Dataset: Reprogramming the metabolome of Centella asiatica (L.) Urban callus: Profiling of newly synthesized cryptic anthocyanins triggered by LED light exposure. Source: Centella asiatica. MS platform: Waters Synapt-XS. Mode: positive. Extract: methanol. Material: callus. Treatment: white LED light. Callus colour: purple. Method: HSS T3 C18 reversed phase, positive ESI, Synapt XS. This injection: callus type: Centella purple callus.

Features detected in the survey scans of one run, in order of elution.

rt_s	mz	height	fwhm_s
81	308.118	9.4e3	2
81	233.134	4.8e3	2
81	150.070	4.0e3	2
81	158.095	2.5e3	2
81	169.051	1.5e3	2
81	492.218	1.0e3	2
81	210.080	9.0e2	2
81	231.012	8.0e2	2
81	148.057	5.7e4	1
81	490.205	1.2e3	2
85	158.107	2.6e3	3
85	332.163	1.9e3	3
85	252.130	1.0e3	3
87	233.134	8.6e3	2
88	259.116	8.0e2	3
90	182.098	3.8e4	5
90	165.070	4.3e3	6
91	525.247	1.4e3	6
92	524.245	6.1e3	6
92	183.100	3.6e3	5
93	163.076	1.1e3	5
93	164.070	6.8e2	5
94	235.140	1.6e4	6
94	162.073	1.5e4	4
96	279.119	1.7e3	10
103	208.083	2.1e3	5
105	226.149	3.1e3	3
105	228.095	1.2e3	2
105	332.152	6.4e2	4
105	441.195	7.4e2	4
105	231.106	4.6e3	4
105	259.116	1.6e3	3
105	470.151	1.2e3	4
105	247.080	1.0e3	4
106	436.211	7.5e2	1
107	390.221	9.0e2	2
107	340.225	7.1e2	3
108	474.261	2.5e3	5
108	340.229	6.4e2	1
109	241.176	7.3e2	8
112	360.182	6.1e2	5
112	315.156	5.9e2	2
112	226.175	1.7e3	6
112	241.177	9.5e2	5
116	263.093	8.9e2	3
116	365.135	5.9e2	5
117	474.261	1.5e3	5
117	365.139	6.3e2	3
118	268.128	2.9e3	3
123	212.122	9.0e2	6
124	226.174	8.3e3	6
125	209.148	9.8e2	6
130	334.190	6.2e2	4
134	185.109	1.2e3	5
135	255.187	1.6e3	5
136	254.185	1.3e4	5
136	371.272	5.9e2	4
137	212.122	1.8e3	5
137	195.094	8.0e2	4
141	358.144	6.2e2	4
141	315.146	7.1e2	4
143	176.108	1.3e3	4
144	199.126	9.8e2	3
144	261.041	7.7e2	4
148	258.166	6.7e2	4
149	155.095	4.2e3	3
150	252.168	6.4e2	2
151	374.142	2.4e3	3
151	162.072	1.2e3	3
151	344.128	2.3e3	3
153	364.194	7.6e2	4
156	275.134	9.0e2	3
156	270.178	6.9e2	3
158	254.184	1.6e5	2
158	371.272	3.7e3	2
158	194.144	6.0e2	3
159	195.130	4.2e3	2
159	213.106	7.8e2	2
160	504.208	9.2e2	2
160	249.083	8.6e2	2
160	418.173	5.2e3	2
160	312.156	4.3e3	2
160	251.173	2.7e3	2
160	317.112	1.2e3	2
160	249.081	9.8e2	2
160	231.070	8.6e2	2
160	347.174	7.4e2	2
160	382.149	6.9e2	2
160	259.151	7.2e2	2
177	254.184	5.0e3	6
191	279.118	1.8e3	40
193	120.090	1.1e3	6
194	166.101	8.0e4	7
194	254.186	6.1e2	3
203	199.126	6.3e2	5
238	169.112	3.8e3	3
246	279.118	1.6e3	20
253	606.279	2.2e3	6
253	245.117	1.1e3	5
254	380.227	7.5e2	4
254	356.189	6.0e2	3
255	231.071	5.5e3	7
255	249.083	4.4e3	7
255	608.726	7.1e2	5
255	611.234	8.7e3	8
255	313.159	2.7e3	9
255	608.227	8.5e2	7
256	607.282	5.9e2	7
262	215.122	9.2e2	5
269	357.245	2.0e3	3
271	317.113	2.2e4	16
271	228.127	2.4e3	5
271	936.290	1.2e3	6
271	453.239	2.6e3	3
271	227.124	2.4e4	4
272	340.192	1.3e3	2
272	521.245	6.5e3	5
272	543.209	8.8e3	5
272	589.251	2.3e3	4
272	425.108	7.9e2	3
272	277.117	7.1e3	11
272	525.193	5.1e3	4
273	127.050	7.6e2	11
273	479.147	4.9e4	5
273	497.159	3.6e4	5
273	231.071	2.5e4	12
273	461.135	1.2e4	5
273	249.083	1.2e4	12
273	357.114	5.8e3	6
273	443.122	4.2e3	7
273	339.101	3.0e3	7
273	290.113	1.8e3	12
273	340.190	1.8e3	12
273	560.234	1.1e3	5
273	617.219	6.3e2	7
273	259.105	7.4e2	12
273	213.059	3.5e3	11
274	312.156	5.9e4	14
274	273.085	1.7e3	5
274	481.152	1.6e3	7
274	250.087	1.0e3	12
274	321.089	7.2e2	6
274	319.117	7.0e2	15
274	608.227	1.7e3	14
274	278.121	9.0e2	11
274	928.301	6.9e2	13
276	318.116	2.6e3	16
276	356.186	6.9e2	8
276	333.089	2.3e3	17
276	608.730	1.0e3	11
276	907.321	9.2e2	2
276	907.352	7.7e2	2
277	608.723	7.7e2	3
278	220.138	2.7e3	7
278	927.295	1.3e3	13
278	907.334	1.2e3	14
278	936.276	9.4e2	3
278	356.186	7.0e2	7
279	442.178	2.5e3	15
281	936.289	1.1e3	6
281	907.353	7.3e2	2
282	314.103	6.0e2	9
285	206.064	1.1e3	5
297	357.245	7.3e2	7
301	356.186	6.4e2	10
311	228.155	6.2e2	5
315	206.119	3.4e3	5
315	188.088	1.9e4	5
316	205.116	2.7e4	5
318	543.268	4.0e3	4
320	303.134	2.4e3	6
320	361.143	5.4e3	6
320	321.146	2.0e3	6
320	231.071	1.4e3	6
320	249.082	7.4e2	6
320	356.187	2.2e3	7
320	339.159	1.8e3	6
321	354.172	9.0e2	7
322	359.126	8.3e2	6
324	176.089	6.2e2	3
331	216.161	6.6e2	4
331	197.146	7.9e2	4
332	215.159	5.9e3	4
333	454.234	1.3e3	5
336	229.139	1.9e3	4
337	359.128	6.1e2	7
339	261.114	1.4e3	4
339	354.172	6.7e2	6
340	357.192	5.9e2	2
341	356.187	5.3e3	5
341	361.143	6.6e3	5
341	303.134	3.4e3	5
341	377.119	7.3e2	5
341	321.147	2.4e3	5
341	231.071	1.5e3	5
342	357.189	9.0e2	5
342	266.138	8.0e2	4
342	249.083	7.8e2	5
343	339.158	1.5e3	5
350	396.133	6.3e2	5
